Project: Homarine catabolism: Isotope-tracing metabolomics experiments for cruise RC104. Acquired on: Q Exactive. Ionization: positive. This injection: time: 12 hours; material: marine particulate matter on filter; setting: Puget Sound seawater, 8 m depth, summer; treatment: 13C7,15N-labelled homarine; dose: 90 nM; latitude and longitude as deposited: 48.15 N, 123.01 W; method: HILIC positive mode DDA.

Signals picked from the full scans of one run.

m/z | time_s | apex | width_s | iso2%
216.0663 | 368 | 8.7e3 | 25 | -
137.6363 | 369 | 3.1e4 | 15 | -
60.0451 | 369 | 1.9e4 | 28 | -
315.3003 | 369 | 1.9e4 | 136 | -
165.1385 | 369 | 1.4e4 | 40 | -
268.1541 | 369 | 9.5e3 | 35 | -
138.1403 | 370 | 2.3e4 | 12 | -
84.0482 | 370 | 2.1e4 | 8 | -
145.9822 | 370 | 2.1e4 | 10 | -
197.1284 | 370 | 1.8e4 | 12 | -
240.2319 | 370 | 1.1e4 | 31 | -
126.0775 | 370 | 1.1e4 | 31 | -
186.2215 | 370 | 9.9e3 | 10 | -
109.1014 | 370 | 9.3e3 | 25 | -
344.2985 | 370 | 7.8e3 | 43 | -
203.1314 | 371 | 3.6e4 | 25 | -
146.0930 | 371 | 1.8e4 | 7 | -
392.2871 | 371 | 1.3e4 | 40 | -
168.1229 | 371 | 1.1e4 | 38 | -
146.0972 | 371 | 1.1e4 | 16 | -
113.0711 | 371 | 7.4e3 | 12 | -
211.1692 | 371 | 7.2e3 | 10 | -
84.0579 | 373 | 3.9e4 | 6 | -
99.0823 | 373 | 1.2e4 | 28 | -
124.0767 | 373 | 1.1e4 | 21 | -
79.0422 | 373 | 1.1e4 | 15 | -
262.1435 | 373 | 9.2e3 | 27 | -
101.0552 | 373 | 8.1e3 | 12 | -
334.3100 | 373 | 7.4e3 | 54 | -
285.1999 | 374 | 3.7e4 | 128 | -
146.1075 | 374 | 3.0e4 | 17 | -
240.1421 | 374 | 2.8e4 | 209 | -
65.0267 | 374 | 1.4e4 | 48 | -
91.0952 | 374 | 9.6e3 | 23 | -
193.0947 | 374 | 7.0e3 | 26 | -
123.0934 | 374 | 6.9e3 | 34 | -
144.1382 | 376 | 1.4e4 | 18 | -
154.0860 | 376 | 1.4e4 | 15 | -
240.1705 | 376 | 1.3e4 | 13 | -
95.0495 | 376 | 1.2e4 | 48 | -
